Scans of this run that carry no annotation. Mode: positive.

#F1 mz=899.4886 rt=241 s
184.0695;2
714.5479;3
794.5035;5
885.3530;5
890.3428;4
891.3793;100
891.4479;4
892.3603;25
892.3858;7
892.4182;2

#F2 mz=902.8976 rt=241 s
689.2448;4
690.2471;4
767.2908;9
768.2938;11
807.3229;6
808.3254;9
885.3674;77
886.3705;100
887.3704;13
902.8974;5

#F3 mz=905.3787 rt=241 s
692.2497;1
768.2894;1
769.2971;3
770.3014;5
809.3245;2
810.3325;4
885.3699;10
886.3742;11
887.3784;7
888.3787;100

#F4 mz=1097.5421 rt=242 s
391.2852;3
767.2905;3
807.3188;2
885.3690;100
886.3736;28
902.3978;27
902.8962;5
903.3969;6
1097.5398;2

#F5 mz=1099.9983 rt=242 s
885.3672;99
886.3731;32
887.3815;8
902.3977;11
904.8585;6
904.8971;4
905.3822;8
907.3508;100
908.3541;25
1099.9946;18

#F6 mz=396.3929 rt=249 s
59.0629;84
118.1238;3
295.1908;6
338.3461;4
351.3433;3
361.2184;2
378.3441;3
379.3239;5
379.3504;3
396.3939;100

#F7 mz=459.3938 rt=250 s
59.0629;24
69.0467;20
88.1126;28
89.1167;7
301.1412;29
399.3278;28
424.3882;5
442.3341;5
442.4024;4
459.3994;100

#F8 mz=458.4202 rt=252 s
88.1130;100
121.1034;15
135.1143;16
398.2973;70
409.3405;32
423.3553;41
423.3799;60
441.3096;24
441.3351;50
441.3981;42

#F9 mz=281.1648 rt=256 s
121.0288;4
122.0317;3
123.0329;3
149.0225;50
150.0259;82
151.0280;100
205.0860;5
206.0879;8
207.0898;19
281.1656;23

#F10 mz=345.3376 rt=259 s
93.0560;9
155.0288;11
262.9763;12
285.1687;70
295.2155;8
309.2329;9
328.0201;8
328.0812;100
328.2185;11
345.3424;54

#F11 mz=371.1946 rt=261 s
59.0625;93
101.0592;20
111.0436;20
129.0542;82
147.0648;23
241.1762;22
259.1874;23
268.9844;9
354.3449;34
371.1931;100

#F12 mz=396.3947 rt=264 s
59.0630;90
118.1241;3
310.3077;3
333.2423;6
354.2970;13
361.3585;3
378.3356;2
379.3122;8
379.3577;7
396.3976;100

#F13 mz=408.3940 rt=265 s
57.0716;2
71.0870;3
113.1321;3
149.0229;100
167.0329;14
195.1210;2
261.1485;3
279.1580;10
391.2830;61
391.3460;1

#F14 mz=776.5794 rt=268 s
184.0715;12
591.4915;2
617.5064;3
635.5201;2
740.5255;1
758.5659;18
776.5745;100

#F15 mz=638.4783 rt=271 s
279.1598;8
293.2076;9
301.1408;97
311.2560;7
360.3283;8
367.2528;11
523.4764;27
597.4175;4
603.4610;41
638.4800;100

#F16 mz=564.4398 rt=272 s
285.1587;3
286.1764;3
399.3304;3
490.3955;2
529.3952;2
529.9016;3
546.4767;3
547.3334;6
547.5024;4
564.4388;100

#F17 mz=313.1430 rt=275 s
65.0413;2
88.1138;2
91.0545;88
121.0251;2
149.0220;100
205.0825;24
239.0675;8
263.2317;2
296.1958;2
313.1437;45

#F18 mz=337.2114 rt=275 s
59.0628;100
216.9504;3
236.1394;2
254.1551;2
279.0825;2
279.0913;3
319.2979;2
337.2129;57

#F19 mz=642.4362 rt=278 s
369.2268;35
385.2962;66
453.3671;25
467.3681;39
487.3294;28
505.3491;100
589.4792;22
607.5181;17
625.4156;47
642.4321;60

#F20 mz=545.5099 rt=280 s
102.1281;100
103.0837;20
103.1308;29
406.3525;39
472.4002;12
485.3528;12
485.3746;12
502.3231;12
510.3431;25
527.3782;17

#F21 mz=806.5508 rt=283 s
184.0714;2
339.2872;3
414.2703;2
603.5342;17
621.4843;2
621.5444;27
647.4982;3
665.5089;7
788.5312;7
806.5432;100

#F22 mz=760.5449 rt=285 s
184.0732;22
337.2744;4
339.2948;3
341.3000;5
517.4743;14
575.5050;7
601.5170;100
619.5311;41
742.5407;66
743.5488;6

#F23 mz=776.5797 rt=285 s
184.0723;14
591.5009;1
758.5657;20
776.5782;100

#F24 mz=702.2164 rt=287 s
184.0736;11
223.0619;18
266.9961;10
281.0497;16
341.0156;25
355.0692;62
371.1006;55
429.0863;41
445.1215;43
702.2142;100

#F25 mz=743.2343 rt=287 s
59.0612;11
465.3658;11
560.5018;10
584.4736;17
602.5041;9
602.5458;7
684.4868;10
708.5454;8
725.4878;13
743.2441;100

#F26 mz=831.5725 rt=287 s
301.1422;1
385.2731;1
413.2651;58
441.2979;52
517.4591;2
517.4839;1
518.4698;2
628.5518;2
813.4958;1
831.5724;100

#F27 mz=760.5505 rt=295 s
184.0744;4
337.2670;2
339.2891;1
601.5176;30
619.4810;1
619.5240;11
619.5475;6
742.5374;20
743.5428;1
760.5458;100

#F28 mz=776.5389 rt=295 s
184.0717;90
591.5051;16
591.5254;6
601.5119;11
617.5432;6
718.5602;10
742.5266;12
758.4857;9
758.5687;100
759.5240;7

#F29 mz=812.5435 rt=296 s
313.2729;44
339.2881;52
359.2583;34
361.2770;5
385.2721;31
627.5383;7
671.5468;6
777.5033;12
795.5219;39
812.5487;100

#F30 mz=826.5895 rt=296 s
184.0716;7
391.2840;5
419.3146;4
436.3406;1
641.5130;2
643.5297;1
685.5427;2
767.5042;2
808.5778;14
826.5852;100

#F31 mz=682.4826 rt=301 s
319.2257;13
364.2612;14
383.2394;3
469.4749;3
493.3879;5
499.4884;15
541.4557;4
622.4772;4
623.4833;35
682.4846;100

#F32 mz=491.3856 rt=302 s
59.0628;24
101.0750;3
101.1056;6
306.1133;3
362.1809;3
418.2431;8
418.4049;5
474.3189;6
474.4772;3
491.3881;100

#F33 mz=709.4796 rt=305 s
59.0619;5
184.0730;4
319.2250;2
431.2479;3
518.4614;2
523.4596;3
524.4705;33
550.5038;2
568.4693;3
709.4838;100

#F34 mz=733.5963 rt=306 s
184.0727;46
301.1484;5
455.3142;36
548.4757;18
574.4877;8
591.5065;5
592.5043;37
675.5429;100
715.5521;5
716.5486;6

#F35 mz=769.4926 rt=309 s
184.0729;1
311.2571;3
339.2880;4
361.2669;1
379.3153;1
431.2160;12
459.2481;12
628.5455;1
751.4945;1
769.4993;100

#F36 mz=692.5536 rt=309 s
184.0714;23
301.1399;7
302.1419;4
385.2671;2
413.2648;14
414.2699;22
577.5134;8
639.4816;1
675.4850;2
692.5496;100

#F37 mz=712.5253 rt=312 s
184.0719;15
313.2743;1
523.4704;37
540.4872;2
569.4457;1
570.4902;2
571.4525;3
695.4937;4
701.5609;8
712.5228;100

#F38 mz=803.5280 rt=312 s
184.0723;10
339.2873;59
385.2737;22
413.2659;51
475.2776;3
519.4878;2
785.4747;2
785.5151;12
785.5936;3
803.5333;100

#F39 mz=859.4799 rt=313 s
457.2036;4
503.1871;18
519.4856;8
520.4871;5
521.2053;3
599.5042;29
800.5654;2
801.5770;16
842.5554;3
859.4833;100

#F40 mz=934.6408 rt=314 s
471.2355;5
527.3004;9
581.2389;5
637.3004;8
675.3487;6
693.3647;13
731.4159;9
749.4256;22
805.4855;6
934.6409;100

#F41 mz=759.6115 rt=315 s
184.0714;25
573.4899;1
574.4908;3
618.5174;6
683.5535;2
701.5573;100
741.5569;2

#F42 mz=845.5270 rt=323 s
184.0708;7
387.2913;3
409.2722;2
459.2498;7
507.2515;16
650.5288;4
785.4959;1
787.5037;2
787.6013;6
845.5305;100

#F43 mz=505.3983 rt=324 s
59.0627;30
117.0317;1
149.0174;1
259.1611;2
349.3505;3
432.4186;2
470.3697;13
503.8055;1
505.3987;100

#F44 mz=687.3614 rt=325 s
149.0216;42
150.0234;7
184.0731;10
205.0867;7
279.1606;35
280.1621;23
391.2842;66
392.2868;100
546.4614;13
669.5139;8

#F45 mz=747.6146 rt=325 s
184.0732;26
469.3284;1
671.5450;1
689.5600;100
747.6066;27

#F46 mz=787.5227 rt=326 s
184.0713;3
314.2752;3
599.5124;2
600.5090;13
601.5164;7
602.5138;47
646.4866;7
728.5145;2
729.5205;7
787.5259;100

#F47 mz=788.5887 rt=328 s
184.0729;15
313.2741;2
599.5048;31
601.5153;1
603.5247;6
647.5027;1
730.5396;100
771.5218;3
788.5865;32

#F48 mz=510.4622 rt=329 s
59.0632;17
452.3975;2
461.4119;2
469.3282;39
475.4533;11
492.4678;3
493.4117;7
493.4565;4
493.4818;7
510.4650;100

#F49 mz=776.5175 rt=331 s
184.0725;48
281.0522;22
355.0709;47
371.1022;46
429.0904;26
445.1206;24
591.5551;100
593.4569;29
717.4536;28
718.5410;26

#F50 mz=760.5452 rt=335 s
184.0733;4
337.2745;1
339.2885;1
350.2667;1
477.3938;1
493.3895;1
575.5034;100
601.5157;7
619.5311;19
742.5409;1

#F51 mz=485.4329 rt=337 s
59.0625;31
123.1146;1
151.1484;2
301.1477;2
432.4221;3
450.4205;1
468.3755;3
468.4345;1
468.4558;3
485.4362;100

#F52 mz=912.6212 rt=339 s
184.0728;10
635.5432;20
851.8046;2
854.5684;100
855.5469;1
894.5874;2
894.6600;1
895.5417;3
895.5776;3
912.6176;48

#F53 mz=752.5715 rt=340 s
184.0716;12
563.5023;4
567.5568;22
611.5129;1
611.5549;1
693.4493;2
725.5568;1
735.5118;1
750.1492;1
752.5681;100

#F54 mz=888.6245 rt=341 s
184.0713;9
339.2817;2
611.5381;69
627.5223;1
628.5311;2
628.5546;1
827.9191;1
830.5673;100
871.5739;29
888.6190;29

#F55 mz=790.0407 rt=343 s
184.0734;47
577.5156;5
601.5029;20
601.5306;17
605.5331;7
605.5716;3
703.5290;6
703.5771;100
772.5284;5
787.5054;4

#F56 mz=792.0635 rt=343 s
339.2893;100
603.5342;4
739.5287;2
757.5394;8
775.5496;21

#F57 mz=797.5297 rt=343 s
184.0713;22
185.0760;7
339.2888;9
340.2938;3
341.2820;1
342.2968;2
459.2474;34
656.5253;2
795.0511;2
797.5340;100

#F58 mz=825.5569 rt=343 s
339.2917;55
389.3024;36
552.5077;10
625.5139;25
626.5217;49
638.5462;11
639.5587;28
640.5276;56
640.5571;100
703.5535;21

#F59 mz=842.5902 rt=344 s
184.0722;4
339.2865;90
389.3070;100
626.5219;5
653.5505;3
784.5776;5
807.5364;9
807.5822;6
825.5797;37
842.6002;67

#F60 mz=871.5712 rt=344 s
593.5657;40
593.6137;1
594.5779;90
611.5406;100
703.5624;1
854.6157;6
871.5728;25

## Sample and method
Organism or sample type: Mus musculus
Sample: material: macrophages; method: QTOF positive mode; treatment: palmitate + oleate; genotype: wild type
Project: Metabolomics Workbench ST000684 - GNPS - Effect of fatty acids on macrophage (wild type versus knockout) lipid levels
